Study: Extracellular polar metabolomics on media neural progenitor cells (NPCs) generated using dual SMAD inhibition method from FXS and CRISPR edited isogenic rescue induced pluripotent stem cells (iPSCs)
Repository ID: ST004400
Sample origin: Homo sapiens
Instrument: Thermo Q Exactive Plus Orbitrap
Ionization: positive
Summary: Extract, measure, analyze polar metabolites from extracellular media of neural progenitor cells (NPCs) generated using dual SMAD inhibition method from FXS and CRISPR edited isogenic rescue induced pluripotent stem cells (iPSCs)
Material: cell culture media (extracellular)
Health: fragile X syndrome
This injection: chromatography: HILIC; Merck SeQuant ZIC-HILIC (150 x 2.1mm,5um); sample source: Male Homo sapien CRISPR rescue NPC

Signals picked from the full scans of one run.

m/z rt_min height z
74.097 11.89 7.4e6 -
105.102 11.97 1.1e7 -
136.062 12.09 4.7e6 -
105.103 12.11 1.1e7 -
88.076 12.18 1.3e7 -
90.092 12.18 9.3e5 -
84.081 12.37 3.7e6 -
239.106 12.40 2.4e6 -
72.081 12.47 1.4e6 -
127.087 12.47 5.9e5 -
124.087 12.49 1.2e6 -
125.071 12.49 9.7e5 -
130.086 12.52 1.6e7 1
84.081 12.52 8.3e6 1
87.092 12.52 1.5e6 -
147.113 12.54 2.3e7 1
88.076 12.54 1.1e7 -
148.116 12.54 1.5e6 1
191.102 12.54 1.2e6 1
115.123 12.54 6.4e5 -
129.102 12.57 1.3e6 1
128.071 12.57 9.7e5 -
90.092 12.57 9.5e5 -
138.102 12.57 7.7e5 -
175.119 12.59 1.2e6 -
104.118 12.64 2.4e6 1
124.087 12.64 1.3e6 -
105.102 12.66 1.0e7 -
104.071 12.69 7.5e5 -
125.071 12.71 9.7e5 -
74.097 12.76 7.3e6 -
88.076 12.78 1.1e7 -
72.081 12.78 1.4e6 -
136.062 12.86 4.7e6 -
74.097 12.88 7.4e6 -
138.102 12.90 7.4e5 -
112.087 12.98 2.4e6 -
386.206 13.00 1.5e6 1
158.092 13.00 1.4e6 -
116.071 13.00 1.2e6 1
175.119 13.02 1.2e8 1
176.116 13.02 1.8e6 1
219.108 13.05 2.6e6 1
130.097 13.05 2.4e6 1
197.101 13.05 1.0e6 -
349.230 13.05 7.7e5 1
70.066 13.05 7.6e5 -
371.212 13.05 5.8e5 1
146.165 13.05 5.6e5 1
175.127 13.07 9.7e5 -
88.076 13.10 9.7e6 -
175.111 13.10 8.2e5 -
90.092 13.12 1.1e6 -
125.071 13.12 1.0e6 -
131.118 13.14 1.2e6 -
104.071 13.14 7.1e5 -
105.102 13.26 9.4e6 -
112.087 13.26 4.0e6 -
74.097 13.31 7.5e6 -
104.071 13.31 7.8e5 -
70.066 13.31 6.2e5 -
115.123 13.36 6.8e5 -
105.102 13.38 9.9e6 -
125.071 13.43 9.5e5 -
88.076 13.53 1.1e7 -
105.102 13.53 1.0e7 -
70.066 13.53 5.7e5 -
90.092 13.60 1.0e6 -
105.102 13.65 1.0e7 -
104.071 13.65 8.5e5 1
139.018 13.67 6.5e5 -
95.061 13.74 8.4e5 -
88.076 13.77 1.1e7 -
105.102 13.94 1.0e7 -
127.087 14.01 5.6e5 -
90.092 14.03 1.0e6 -
112.087 14.03 9.4e5 -
105.102 14.13 1.0e7 -
90.092 14.30 9.7e5 -
127.087 14.30 5.6e5 -
88.076 14.37 1.1e7 -
105.102 14.37 9.9e6 -
125.071 14.37 9.9e5 -
127.087 14.44 5.4e5 -
88.076 14.52 1.1e7 -
104.071 14.52 8.5e5 -
127.087 14.69 5.8e5 -
88.076 14.71 1.1e7 -
105.102 14.71 9.3e6 -
127.087 14.90 5.9e5 -
90.092 14.95 1.2e6 -
105.102 15.02 8.5e6 -
105.102 15.12 8.4e6 -
136.062 15.22 5.4e6 -
146.980 15.38 7.9e5 -
136.062 15.41 6.1e6 -
90.092 15.41 3.0e6 -
104.071 15.53 9.4e5 -
88.076 15.60 9.2e6 -
144.982 15.60 1.8e6 -
90.092 15.60 1.0e6 -
74.097 15.65 8.5e6 -
74.097 15.84 8.5e6 -
88.076 15.84 8.4e6 -
90.092 15.87 1.1e6 -
74.097 15.89 9.0e6 -
114.091 15.89 2.4e6 -
124.059 15.89 6.3e5 -
90.092 16.01 1.1e6 -
88.076 16.06 8.0e6 -
74.097 16.18 8.0e6 -
105.102 16.30 6.1e6 -
90.092 16.33 1.0e6 -
